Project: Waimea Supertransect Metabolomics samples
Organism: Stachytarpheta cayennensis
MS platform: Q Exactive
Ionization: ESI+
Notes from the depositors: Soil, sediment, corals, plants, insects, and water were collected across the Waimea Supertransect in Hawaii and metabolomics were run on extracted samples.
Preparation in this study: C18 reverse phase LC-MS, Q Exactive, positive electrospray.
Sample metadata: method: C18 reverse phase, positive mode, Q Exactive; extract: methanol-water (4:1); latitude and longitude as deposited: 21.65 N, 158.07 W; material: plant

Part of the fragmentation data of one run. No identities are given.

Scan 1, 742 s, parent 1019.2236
{134.9437, 33},{142.9390, 331},{145.9221, 37},{192.1361, 35},{219.1602, 31},{365.8647, 36},{393.8534, 38},{611.2992, 1000},{679.2866, 53},{740.1150, 39},{747.2738, 267},{874.3178, 39},{898.2581, 39},{921.3965, 40}

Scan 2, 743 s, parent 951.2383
{142.9388, 471},{611.2997, 1000},{679.2841, 34},{747.2764, 269}

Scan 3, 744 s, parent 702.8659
{90.9772, 426},{158.9643, 553},{226.9517, 1000},{294.9395, 50},{362.9256, 160},{430.9126, 54}

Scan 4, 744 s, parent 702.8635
{90.9772, 406},{158.9642, 539},{226.9517, 1000},{294.9399, 47},{362.9268, 177},{430.9132, 48}

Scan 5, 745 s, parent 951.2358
{142.9387, 453},{611.2992, 1000},{679.2840, 46},{747.2730, 234}

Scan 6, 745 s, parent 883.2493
{142.9388, 543},{611.2997, 1000},{679.2881, 32},{747.2778, 106}

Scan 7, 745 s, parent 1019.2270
{81.9291, 37},{93.0742, 33},{142.9387, 436},{279.6976, 41},{440.0049, 44},{454.9820, 41},{611.2999, 1000},{739.6537, 44},{747.2752, 306}

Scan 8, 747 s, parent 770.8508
{90.9772, 397},{158.9642, 529},{226.9517, 1000},{294.9406, 42},{362.9270, 190},{430.9165, 87}

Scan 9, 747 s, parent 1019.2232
{78.8768, 37},{87.9327, 31},{88.0880, 32},{104.9985, 33},{142.9388, 367},{185.1036, 43},{226.9512, 38},{238.8046, 31},{563.3081, 36},{611.2996, 1000},{679.2910, 67},{714.0698, 38},{747.2725, 224},{760.7415, 35}

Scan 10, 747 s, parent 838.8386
{90.9773, 248},{158.9643, 393},{226.9518, 1000},{362.9268, 197},{430.9156, 144}

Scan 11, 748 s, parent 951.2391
{142.9388, 533},{158.9088, 32},{611.2997, 1000},{679.2872, 38},{747.2747, 230}

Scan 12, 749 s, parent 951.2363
{142.9387, 454},{294.8546, 32},{565.1798, 38},{568.9298, 32},{611.2999, 1000},{747.2765, 288}

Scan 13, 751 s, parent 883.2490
{142.9388, 502},{611.2999, 1000},{679.2856, 46},{747.2780, 119}

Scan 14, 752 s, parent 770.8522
{90.9773, 367},{158.9643, 501},{226.9518, 1000},{294.9395, 36},{362.9264, 192},{430.9147, 85}

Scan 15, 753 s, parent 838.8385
{90.9773, 351},{158.9643, 481},{226.9517, 1000},{294.9376, 44},{362.9267, 223},{430.9141, 185}

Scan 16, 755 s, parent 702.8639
{90.9773, 423},{158.9643, 504},{226.9518, 1000},{294.9391, 50},{362.9264, 153},{430.9140, 45}

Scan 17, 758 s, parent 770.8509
{90.9772, 381},{158.9643, 512},{226.9517, 1000},{294.9385, 41},{362.9265, 192},{430.9138, 83}

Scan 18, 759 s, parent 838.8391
{90.9773, 331},{158.9643, 465},{226.9517, 1000},{294.9388, 43},{362.9268, 226},{430.9134, 158}

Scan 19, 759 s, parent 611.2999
{135.0031, 151},{142.9387, 1000},{215.0261, 83},{270.9778, 68},{611.2973, 914}

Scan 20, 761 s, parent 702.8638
{90.9772, 425},{158.9642, 495},{226.9517, 1000},{294.9391, 40},{362.9267, 159},{430.9136, 40}

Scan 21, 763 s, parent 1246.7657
{90.9773, 244},{101.1091, 38},{158.9641, 389},{226.9517, 1000},{294.9415, 79},{362.9261, 160},{430.9127, 101},{503.0860, 52},{890.5129, 51},{993.9742, 52}

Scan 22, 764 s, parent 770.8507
{90.9772, 389},{158.9643, 488},{226.9517, 1000},{294.9390, 43},{362.9264, 199},{430.9142, 99}

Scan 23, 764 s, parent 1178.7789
{90.9772, 307},{158.9642, 352},{226.9517, 1000},{274.7875, 31},{362.9269, 180},{430.9147, 162},{440.8374, 32},{498.9008, 50}

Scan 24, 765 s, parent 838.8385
{90.9772, 312},{158.9642, 445},{226.9517, 1000},{294.9398, 37},{362.9268, 224},{430.9145, 145}

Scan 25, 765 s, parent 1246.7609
{90.9771, 250},{104.0934, 38},{158.9641, 302},{226.9517, 1000},{226.9730, 67},{319.0676, 42},{362.9274, 125},{430.9135, 121},{498.9013, 50},{860.4644, 50},{1080.9071, 44}

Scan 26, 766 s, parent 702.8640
{90.9772, 390},{158.9642, 475},{226.9517, 1000},{294.9387, 44},{362.9265, 161},{430.9136, 36}

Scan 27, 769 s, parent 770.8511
{90.9772, 366},{158.9642, 480},{226.9517, 1000},{294.9391, 46},{362.9264, 168},{430.9140, 81}

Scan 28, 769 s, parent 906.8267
{90.9772, 287},{158.9642, 425},{226.9516, 1000},{294.9388, 35},{362.9263, 197},{430.9135, 153}

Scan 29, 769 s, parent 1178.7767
{90.9772, 236},{158.9642, 324},{226.9516, 1000},{362.9261, 201},{430.9135, 186},{498.9007, 46},{865.1801, 33}

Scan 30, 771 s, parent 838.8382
{90.9773, 303},{158.9643, 466},{226.9517, 1000},{362.9266, 212},{430.9145, 154}
